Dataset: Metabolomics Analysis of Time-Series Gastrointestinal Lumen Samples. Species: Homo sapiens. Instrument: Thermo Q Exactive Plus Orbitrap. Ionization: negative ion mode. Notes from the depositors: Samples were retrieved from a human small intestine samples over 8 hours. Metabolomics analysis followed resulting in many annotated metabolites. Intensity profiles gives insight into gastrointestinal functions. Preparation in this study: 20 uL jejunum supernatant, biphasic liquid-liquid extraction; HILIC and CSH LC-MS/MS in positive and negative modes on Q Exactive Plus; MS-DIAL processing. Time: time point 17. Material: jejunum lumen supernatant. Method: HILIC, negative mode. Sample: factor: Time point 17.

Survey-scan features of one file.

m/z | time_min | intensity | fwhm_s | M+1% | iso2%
87.007 | 9.91 | 7.9e4 | 7 | - | -
274.140 | 9.92 | 2.4e5 | 4 | 11 | -
401.045 | 9.92 | 1.6e5 | 2 | 12 | -
83.264 | 9.92 | 1.1e5 | 2 | - | -
135.028 | 9.93 | 1.6e5 | 7 | - | -
632.203 | 9.93 | 1.6e5 | 2 | 25 | 7
87.007 | 9.94 | 8.5e4 | 17 | - | -
539.137 | 9.95 | 3.0e5 | 2 | 20 | 31
132.866 | 9.96 | 2.5e5 | 6 | - | -
232.129 | 9.97 | 2.5e5 | 3 | 10 | -
61.987 | 9.97 | 1.0e5 | 20 | - | -
105.018 | 9.98 | 1.5e5 | 8 | - | -
112.984 | 9.98 | 5.8e5 | 21 | 3 | -
96.959 | 9.98 | 8.9e4 | 7 | - | -
78.957 | 9.99 | 1.2e5 | 2 | - | -
96.968 | 10.00 | 2.9e5 | 2 | - | -
159.092 | 10.00 | 1.5e5 | 3 | - | -
259.140 | 10.00 | 8.5e4 | 4 | - | -
195.050 | 10.00 | 4.8e5 | 10 | - | -
260.124 | 10.00 | 3.1e5 | 3 | 10 | -
242.114 | 10.00 | 8.6e4 | 3 | 12 | -
96.959 | 10.01 | 1.3e5 | 2 | - | -
165.039 | 10.02 | 1.4e5 | 11 | 8 | 9
78.957 | 10.02 | 1.1e5 | 5 | - | -
243.041 | 10.03 | 4.3e5 | 3 | 5 | 9
96.959 | 10.03 | 3.8e5 | 1 | - | -
96.968 | 10.03 | 2.5e5 | 2 | - | -
239.016 | 10.03 | 7.0e5 | 2 | 5 | 8
421.074 | 10.03 | 2.4e5 | 3 | 12 | 4
260.998 | 10.03 | 7.6e4 | 2 | - | -
135.028 | 10.04 | 2.3e5 | 9 | 5 | -
519.041 | 10.05 | 8.0e4 | 3 | - | -
195.926 | 10.06 | 2.3e5 | 2 | - | -
176.915 | 10.06 | 2.0e5 | 2 | - | -
97.958 | 10.06 | 1.9e5 | 2 | - | -
314.876 | 10.06 | 1.4e5 | 2 | - | -
346.813 | 10.06 | 8.4e4 | 2 | - | -
259.839 | 10.06 | 8.3e4 | 2 | - | -
336.858 | 10.07 | 2.5e5 | 2 | - | -
218.904 | 10.07 | 1.2e5 | 3 | - | -
196.884 | 10.07 | 8.8e4 | 3 | - | -
79.956 | 10.07 | 8.0e4 | 2 | - | -
330.841 | 10.07 | 7.6e4 | 2 | - | -
237.887 | 10.07 | 3.2e5 | 3 | 21 | 5
132.866 | 10.07 | 2.6e5 | 7 | - | -
289.023 | 10.07 | 2.4e5 | 3 | 10 | 4
174.936 | 10.07 | 1.9e5 | 3 | - | -
304.981 | 10.07 | 1.1e5 | 2 | - | -
232.930 | 10.07 | 1.0e5 | 3 | 19 | -
75.007 | 10.07 | 1.0e5 | 3 | - | -
293.018 | 10.07 | 7.5e4 | 3 | - | -
451.054 | 10.07 | 1.3e5 | 3 | 21 | 12
164.946 | 10.07 | 7.4e4 | 4 | - | -
191.018 | 10.08 | 2.2e5 | 4 | 7 | -
291.002 | 10.08 | 8.5e4 | 3 | - | -
406.065 | 10.08 | 3.2e5 | 2 | - | -
439.075 | 10.08 | 1.8e5 | 2 | 18 | -
195.050 | 10.09 | 2.8e5 | 2 | 6 | -
96.968 | 10.09 | 1.9e5 | 3 | - | -
162.838 | 10.09 | 1.5e5 | 1 | - | -
160.974 | 10.09 | 1.2e5 | 2 | - | -
130.982 | 10.09 | 7.5e4 | 1 | - | -
164.934 | 10.10 | 1.1e5 | 2 | 12 | 13
131.983 | 10.11 | 9.5e4 | 4 | - | -
114.987 | 10.12 | 4.5e5 | 3 | 2 | 15
262.929 | 10.12 | 3.4e5 | 2 | 27 | 58
128.877 | 10.12 | 1.4e5 | 2 | - | -
136.908 | 10.12 | 1.2e5 | 5 | - | -
387.939 | 10.12 | 9.4e4 | 3 | - | -
304.908 | 10.12 | 9.0e4 | 4 | - | -
386.938 | 10.12 | 2.1e5 | 2 | - | -
126.879 | 10.12 | 2.1e5 | 3 | - | -
148.948 | 10.12 | 1.7e5 | 5 | 13 | 40
322.940 | 10.12 | 1.4e5 | 4 | 32 | 33
388.935 | 10.12 | 9.2e4 | 2 | 28 | -
132.980 | 10.13 | 1.0e5 | 4 | - | -
126.879 | 10.13 | 2.3e5 | 3 | - | -
246.959 | 10.13 | 1.3e5 | 5 | 25 | -
226.965 | 10.14 | 2.5e5 | 12 | 12 | 14
116.927 | 10.14 | 1.5e5 | 25 | - | -
128.877 | 10.14 | 1.5e5 | 5 | 10 | -
96.968 | 10.14 | 1.5e5 | 3 | - | -
132.029 | 10.15 | 1.0e5 | 1 | - | -
160.841 | 10.16 | 3.0e5 | 5 | 10 | -
116.024 | 10.18 | 7.6e4 | 5 | 9 | -
126.879 | 10.19 | 1.4e5 | 1 | - | -
75.007 | 10.19 | 8.3e4 | 3 | - | -
96.968 | 10.20 | 1.7e5 | 3 | - | -
377.085 | 10.20 | 2.7e5 | 16 | 15 | 30
102.955 | 10.20 | 7.9e4 | 5 | - | -
162.838 | 10.20 | 3.9e5 | 6 | - | -
132.029 | 10.21 | 1.2e5 | 4 | - | -
132.866 | 10.22 | 2.2e5 | 1 | - | -
75.007 | 10.22 | 8.0e4 | 3 | - | -
102.955 | 10.22 | 8.0e4 | 1 | - | -
96.968 | 10.23 | 1.8e5 | 3 | - | -
75.007 | 10.24 | 7.6e4 | 1 | - | -
96.968 | 10.25 | 1.7e5 | 1 | - | -
162.838 | 10.25 | 3.9e5 | 6 | - | -
132.866 | 10.25 | 2.5e5 | 3 | - | -
102.955 | 10.25 | 8.9e4 | 2 | - | -
135.048 | 10.26 | 2.2e5 | 2 | - | -
126.879 | 10.26 | 1.2e5 | 6 | - | -
75.007 | 10.26 | 7.7e4 | 3 | - | -
96.968 | 10.27 | 1.7e5 | 2 | - | -
132.029 | 10.27 | 1.3e5 | 4 | - | -
146.937 | 10.28 | 1.6e5 | 23 | - | -
102.955 | 10.28 | 8.3e4 | 2 | - | -
135.048 | 10.29 | 2.3e5 | 1 | - | -
135.048 | 10.30 | 2.3e5 | 2 | - | -
146.937 | 10.30 | 1.8e5 | 1 | - | -
469.203 | 10.30 | 2.1e5 | 3 | 22 | -
165.039 | 10.31 | 1.1e5 | 13 | - | -
132.866 | 10.31 | 2.6e5 | 3 | - | -
146.937 | 10.32 | 1.8e5 | 2 | 3 | -
195.050 | 10.32 | 3.1e5 | 14 | 7 | 2
96.959 | 10.32 | 2.1e5 | 4 | - | -
75.007 | 10.32 | 8.7e4 | 2 | - | -
162.838 | 10.33 | 4.6e5 | 2 | - | -
102.955 | 10.33 | 9.1e4 | 2 | - | -
96.968 | 10.34 | 1.8e5 | 3 | - | -
146.937 | 10.35 | 2.1e5 | 1 | - | -
102.955 | 10.35 | 9.9e4 | 2 | - | -
96.959 | 10.36 | 1.7e5 | 2 | - | -
102.947 | 10.37 | 8.2e4 | 16 | - | -
126.879 | 10.37 | 1.2e5 | 2 | - | -
96.968 | 10.38 | 1.6e5 | 1 | - | -
158.977 | 10.39 | 6.1e5 | 2 | - | -
146.937 | 10.39 | 2.3e5 | 2 | - | -
132.866 | 10.40 | 3.3e5 | 7 | - | -
96.959 | 10.40 | 1.4e5 | 10 | - | -
102.955 | 10.40 | 1.1e5 | 2 | - | -
112.984 | 10.40 | 6.2e5 | 36 | - | -
96.968 | 10.41 | 1.7e5 | 4 | - | -
259.043 | 10.41 | 1.4e5 | 37 | - | -
126.879 | 10.41 | 1.4e5 | 1 | - | -
102.955 | 10.42 | 1.3e5 | 5 | - | -
146.960 | 10.43 | 1.9e5 | 2 | - | -
126.879 | 10.43 | 2.4e5 | 1 | - | -
146.937 | 10.43 | 2.3e5 | 2 | - | -
102.947 | 10.43 | 1.0e5 | 5 | - | -
116.024 | 10.43 | 7.8e4 | 3 | - | -
132.866 | 10.45 | 2.8e5 | 2 | - | -
288.936 | 10.45 | 1.3e5 | 9 | 16 | -
146.960 | 10.45 | 2.2e5 | 1 | - | -
146.937 | 10.45 | 2.4e5 | 2 | - | -
128.877 | 10.45 | 1.8e5 | 2 | - | -
126.879 | 10.49 | 3.4e5 | 4 | - | -
132.866 | 10.49 | 3.2e5 | 3 | - | -
434.871 | 10.49 | 1.7e5 | 13 | 10 | -
178.948 | 10.49 | 1.3e5 | 27 | - | -
502.858 | 10.49 | 8.3e4 | 16 | 10 | -
176.959 | 10.49 | 8.2e4 | 26 | - | -
146.960 | 10.50 | 2.7e5 | 4 | - | -
128.877 | 10.50 | 2.1e5 | 5 | - | -
136.908 | 10.50 | 1.4e5 | 8 | - | -
102.955 | 10.50 | 1.1e5 | 1 | - | -
175.958 | 10.51 | 2.0e5 | 27 | - | -
242.943 | 10.51 | 2.7e5 | 60 | - | -
372.900 | 10.51 | 1.8e5 | 28 | - | -
102.947 | 10.51 | 1.2e5 | 2 | - | -
126.879 | 10.51 | 2.9e5 | 2 | - | -
102.955 | 10.51 | 1.0e5 | 3 | - | -
146.937 | 10.53 | 3.1e5 | 4 | - | -
162.838 | 10.55 | 4.2e5 | 10 | - | -
132.866 | 10.55 | 3.1e5 | 4 | - | -
96.968 | 10.55 | 1.1e5 | 1 | - | -
146.937 | 10.56 | 3.5e5 | 2 | - | -
102.947 | 10.56 | 1.4e5 | 1 | - | -
126.879 | 10.56 | 3.1e5 | 2 | - | -
128.877 | 10.57 | 1.9e5 | 3 | 4 | -
146.937 | 10.57 | 3.4e5 | 1 | - | -
102.947 | 10.57 | 1.3e5 | 1 | - | -
132.866 | 10.60 | 3.9e5 | 3 | - | -
128.877 | 10.60 | 2.1e5 | 2 | - | -
136.908 | 10.60 | 1.5e5 | 6 | - | -
136.871 | 10.60 | 9.3e4 | 33 | - | -
162.838 | 10.60 | 4.3e5 | 3 | - | -
126.879 | 10.60 | 3.3e5 | 2 | - | -
164.835 | 10.61 | 1.4e5 | 31 | 3 | -
146.937 | 10.62 | 3.9e5 | 3 | - | -
164.926 | 10.62 | 1.3e5 | 76 | - | -
146.960 | 10.62 | 2.1e5 | 2 | - | -
126.879 | 10.63 | 3.3e5 | 4 | - | -
102.947 | 10.63 | 1.5e5 | 1 | - | -
96.968 | 10.63 | 1.2e5 | 2 | - | -
146.937 | 10.64 | 4.2e5 | 2 | - | -
102.955 | 10.64 | 1.0e5 | 2 | - | -
146.960 | 10.66 | 1.9e5 | 3 | - | -
146.937 | 10.66 | 4.1e5 | 1 | - | -
164.835 | 10.67 | 1.4e5 | 4 | - | -
102.955 | 10.67 | 1.0e5 | 6 | - | -
320.885 | 10.68 | 2.1e5 | 82 | 8 | -
146.937 | 10.69 | 4.5e5 | 2 | - | -
75.007 | 10.70 | 7.7e4 | 2 | - | -
126.879 | 10.70 | 3.2e5 | 3 | - | -
146.937 | 10.71 | 4.2e5 | 1 | - | -
146.960 | 10.71 | 1.7e5 | 1 | - | -
136.908 | 10.71 | 1.5e5 | 6 | - | -
162.838 | 10.72 | 4.8e5 | 8 | - | -
126.879 | 10.72 | 3.2e5 | 3 | - | -
132.866 | 10.73 | 3.7e5 | 4 | - | -
102.947 | 10.73 | 1.8e5 | 4 | - | -
96.968 | 10.73 | 1.3e5 | 3 | - | -
128.877 | 10.75 | 1.8e5 | 2 | - | -
102.955 | 10.75 | 9.1e4 | 2 | - | -
136.908 | 10.76 | 1.3e5 | 2 | - | -
146.937 | 10.77 | 4.7e5 | 2 | - | -
132.866 | 10.78 | 3.8e5 | 5 | - | -
162.838 | 10.78 | 4.6e5 | 4 | - | -
126.879 | 10.78 | 2.9e5 | 1 | - | -
126.879 | 10.79 | 2.8e5 | 1 | - | -
102.947 | 10.81 | 1.7e5 | 4 | - | -
146.937 | 10.82 | 4.8e5 | 3 | - | -
102.955 | 10.82 | 9.2e4 | 1 | - | -
96.968 | 10.82 | 1.3e5 | 3 | - | -
75.007 | 10.82 | 7.7e4 | 5 | - | -
136.908 | 10.83 | 1.6e5 | 3 | - | -
162.838 | 10.83 | 5.4e5 | 2 | - | -
132.866 | 10.83 | 4.3e5 | 1 | - | -
126.879 | 10.83 | 3.3e5 | 2 | - | -
128.877 | 10.83 | 2.0e5 | 9 | 3 | -
102.955 | 10.85 | 8.7e4 | 2 | - | -
126.879 | 10.85 | 2.7e5 | 1 | - | -
136.908 | 10.85 | 1.4e5 | 3 | - | -
162.838 | 10.86 | 4.4e5 | 3 | - | -
102.955 | 10.87 | 8.7e4 | 1 | - | -
132.866 | 10.88 | 3.9e5 | 3 | - | -
96.968 | 10.88 | 1.2e5 | 1 | - | -
146.937 | 10.88 | 5.2e5 | 2 | - | -
136.908 | 10.90 | 1.4e5 | 2 | - | -
102.955 | 10.91 | 9.0e4 | 3 | - | -
75.007 | 10.91 | 7.8e4 | 6 | - | -
116.024 | 10.93 | 7.7e4 | 11 | 7 | -
162.838 | 10.94 | 5.2e5 | 3 | - | -
126.879 | 10.94 | 2.9e5 | 5 | - | -
146.937 | 10.94 | 5.5e5 | 5 | - | -
132.866 | 10.94 | 4.2e5 | 5 | - | -
128.877 | 10.94 | 1.9e5 | 2 | - | -
136.908 | 10.94 | 1.6e5 | 6 | - | -
162.838 | 10.95 | 4.9e5 | 5 | - | -
126.879 | 10.95 | 2.9e5 | 1 | - | -
126.879 | 10.97 | 2.7e5 | 4 | - | -
102.947 | 10.97 | 1.8e5 | 2 | - | -
128.877 | 10.98 | 1.7e5 | 3 | - | -
102.947 | 10.99 | 1.8e5 | 1 | - | -
146.960 | 11.00 | 1.2e5 | 39 | - | -
96.968 | 11.02 | 1.3e5 | 3 | - | -
102.955 | 11.02 | 8.1e4 | 2 | - | -
136.908 | 11.03 | 1.5e5 | 12 | - | -
128.877 | 11.03 | 1.7e5 | 3 | - | -
102.947 | 11.04 | 2.1e5 | 3 | 3 | -
146.937 | 11.05 | 5.6e5 | 6 | - | -
96.968 | 11.05 | 1.3e5 | 2 | - | -
126.879 | 11.05 | 2.9e5 | 3 | - | -
128.876 | 11.05 | 1.8e5 | 2 | - | -
75.007 | 11.06 | 7.9e4 | 10 | - | -
102.955 | 11.06 | 9.4e4 | 4 | - | -
162.838 | 11.07 | 5.9e5 | 3 | - | -
146.937 | 11.09 | 5.7e5 | 3 | - | -
126.879 | 11.09 | 2.8e5 | 1 | - | -
128.877 | 11.10 | 1.8e5 | 5 | - | -
96.968 | 11.12 | 1.3e5 | 4 | - | -
146.937 | 11.12 | 5.5e5 | 1 | - | -
102.947 | 11.12 | 2.0e5 | 3 | - | -
126.879 | 11.13 | 2.9e5 | 2 | - | -
132.866 | 11.13 | 4.2e5 | 9 | - | -
146.937 | 11.14 | 5.5e5 | 1 | - | -
96.968 | 11.15 | 1.2e5 | 1 | - | -
146.937 | 11.15 | 5.6e5 | 1 | - | -
126.879 | 11.15 | 3.0e5 | 2 | - | -
132.866 | 11.16 | 4.4e5 | 2 | - | -
164.835 | 11.16 | 2.1e5 | 29 | - | -
162.838 | 11.17 | 7.0e5 | 9 | - | -
102.947 | 11.17 | 2.1e5 | 2 | - | -
132.866 | 11.17 | 4.5e5 | 1 | - | -
146.937 | 11.18 | 5.7e5 | 1 | - | -
128.877 | 11.18 | 2.1e5 | 5 | - | -
102.955 | 11.18 | 8.6e4 | 5 | - | -
102.947 | 11.20 | 2.0e5 | 2 | - | -
126.879 | 11.21 | 2.8e5 | 2 | - | -
96.968 | 11.22 | 1.3e5 | 2 | - | -
162.838 | 11.23 | 7.2e5 | 4 | - | -
102.947 | 11.24 | 1.9e5 | 1 | - | -
75.007 | 11.24 | 7.7e4 | 4 | - | -
102.955 | 11.24 | 8.7e4 | 7 | - | -
75.007 | 11.25 | 7.9e4 | 1 | - | -
126.879 | 11.27 | 3.0e5 | 5 | - | -
136.908 | 11.27 | 1.2e5 | 4 | - | -
162.838 | 11.29 | 6.4e5 | 1 | - | -
102.947 | 11.30 | 2.2e5 | 1 | - | -
96.968 | 11.31 | 1.2e5 | 5 | - | -
126.879 | 11.31 | 3.0e5 | 2 | - | -
128.877 | 11.33 | 1.9e5 | 3 | - | -
126.879 | 11.34 | 3.0e5 | 2 | - | -
172.829 | 11.34 | 1.2e5 | 63 | - | -
146.937 | 11.35 | 5.8e5 | 10 | - | -
152.977 | 11.36 | 1.1e5 | 21 | - | -
75.007 | 11.36 | 7.8e4 | 3 | - | -
126.879 | 11.37 | 3.1e5 | 1 | - | -
102.947 | 11.37 | 2.2e5 | 4 | - | -
128.877 | 11.37 | 2.0e5 | 4 | - | -
75.007 | 11.37 | 7.5e4 | 2 | - | -
152.977 | 11.39 | 1.4e5 | 2 | - | -
96.968 | 11.40 | 1.3e5 | 4 | - | -
102.947 | 11.41 | 2.3e5 | 3 | - | -
102.955 | 11.41 | 8.1e4 | 4 | - | -
126.879 | 11.42 | 3.1e5 | 1 | - | -
170.869 | 11.42 | 4.1e5 | 133 | - | -
170.832 | 11.42 | 2.3e5 | 64 | - | -
168.835 | 11.42 | 1.5e5 | 61 | - | -
75.007 | 11.43 | 7.7e4 | 2 | - | -
146.937 | 11.45 | 6.3e5 | 6 | - | -
126.879 | 11.45 | 3.2e5 | 2 | - | -
152.977 | 11.45 | 1.4e5 | 3 | - | -
126.879 | 11.48 | 3.2e5 | 1 | - | -
154.973 | 11.48 | 2.1e5 | 17 | - | -
128.877 | 11.48 | 2.0e5 | 7 | - | -
126.879 | 11.49 | 3.0e5 | 2 | - | -
102.947 | 11.49 | 2.3e5 | 2 | 1 | -
75.007 | 11.51 | 7.6e4 | 3 | - | -
128.973 | 11.52 | 7.9e4 | 15 | - | -
152.977 | 11.52 | 1.8e5 | 5 | - | -
126.879 | 11.53 | 3.4e5 | 2 | - | -
146.937 | 11.54 | 6.6e5 | 3 | - | -
154.973 | 11.54 | 2.6e5 | 4 | - | -
96.968 | 11.54 | 1.3e5 | 7 | - | -
136.908 | 11.54 | 1.4e5 | 21 | - | -
180.898 | 11.55 | 2.3e5 | 169 | - | -
146.937 | 11.56 | 6.5e5 | 2 | - | -
126.879 | 11.56 | 3.0e5 | 2 | - | -
126.879 | 11.58 | 3.2e5 | 1 | - | -
96.968 | 11.59 | 1.2e5 | 3 | - | -
128.877 | 11.59 | 2.1e5 | 3 | - | -
146.937 | 11.60 | 6.7e5 | 2 | - | -
126.879 | 11.60 | 3.2e5 | 6 | - | -
172.867 | 11.60 | 2.7e5 | 133 | - | -
152.977 | 11.60 | 2.2e5 | 4 | - | -
102.947 | 11.63 | 2.7e5 | 11 | - | -
146.937 | 11.63 | 6.7e5 | 2 | - | -
152.977 | 11.64 | 2.3e5 | 2 | - | -
96.968 | 11.66 | 1.2e5 | 4 | - | -
75.007 | 11.67 | 7.8e4 | 2 | - | -
152.977 | 11.68 | 2.5e5 | 3 | - | -
146.937 | 11.69 | 7.1e5 | 15 | - | -
256.954 | 11.69 | 6.7e5 | 39 | - | -
228.959 | 11.69 | 1.7e5 | 37 | - | -
96.968 | 11.69 | 1.3e5 | 2 | - | -
102.947 | 11.71 | 2.5e5 | 3 | - | -
128.877 | 11.71 | 1.9e5 | 2 | - | -
136.908 | 11.71 | 1.4e5 | 14 | - | -
128.973 | 11.72 | 1.2e5 | 27 | - | -
230.955 | 11.74 | 6.1e5 | 41 | - | -
206.972 | 11.74 | 5.2e5 | 34 | - | -
306.937 | 11.75 | 7.7e4 | 57 | - | -
102.947 | 11.76 | 2.6e5 | 5 | - | -
91.002 | 11.77 | 7.0e5 | 3 | - | -
154.973 | 11.77 | 3.6e5 | 26 | - | -
96.968 | 11.79 | 1.2e5 | 4 | - | -
128.877 | 11.80 | 1.9e5 | 16 | - | -
75.007 | 11.81 | 7.6e4 | 10 | - | -
204.955 | 11.82 | 1.9e5 | 47 | - | -
132.866 | 11.83 | 5.8e5 | 60 | - | -
134.864 | 11.83 | 4.3e5 | 145 | - | -
152.977 | 11.83 | 2.6e5 | 5 | - | -
136.862 | 11.86 | 1.8e5 | 146 | - | -
102.955 | 11.86 | 7.6e4 | 26 | - | -
126.879 | 11.86 | 2.9e5 | 4 | - | -
102.947 | 11.88 | 2.3e5 | 7 | - | -
146.937 | 11.90 | 6.5e5 | 3 | - | -
152.977 | 11.95 | 1.7e5 | 2 | - | -
126.879 | 11.96 | 2.7e5 | 2 | - | -
152.977 | 11.97 | 1.5e5 | 1 | - | -
102.955 | 11.98 | 1.1e5 | 7 | - | -
146.937 | 11.98 | 6.0e5 | 3 | - | -
128.877 | 11.98 | 1.7e5 | 22 | 2 | -
178.956 | 11.98 | 9.7e4 | 54 | - | -
75.007 | 12.01 | 7.4e4 | 4 | - | -
102.947 | 12.02 | 2.3e5 | 3 | - | -
154.973 | 12.02 | 1.6e5 | 11 | - | -
96.968 | 12.02 | 1.2e5 | 6 | - | -
146.937 | 12.03 | 6.0e5 | 4 | - | -
96.968 | 12.03 | 1.1e5 | 2 | - | -
102.955 | 12.03 | 1.1e5 | 2 | - | -
75.007 | 12.03 | 7.5e4 | 3 | - | -
102.947 | 12.06 | 2.2e5 | 3 | - | -
126.879 | 12.07 | 2.5e5 | 3 | - | -
136.908 | 12.07 | 1.3e5 | 24 | - | -
102.955 | 12.07 | 1.2e5 | 3 | - | -
158.845 | 12.07 | 8.8e4 | 47 | - | -
146.937 | 12.13 | 5.6e5 | 2 | - | -
102.947 | 12.14 | 2.0e5 | 3 | 4 | -
126.879 | 12.15 | 2.3e5 | 2 | - | -
102.955 | 12.15 | 1.3e5 | 3 | - | -
146.937 | 12.15 | 5.4e5 | 2 | - | -
96.968 | 12.15 | 1.2e5 | 1 | - | -
126.879 | 12.16 | 2.3e5 | 2 | - | -
96.968 | 12.17 | 1.2e5 | 5 | - | -
146.937 | 12.19 | 5.2e5 | 1 | - | -
182.895 | 12.20 | 8.2e4 | 163 | - | -
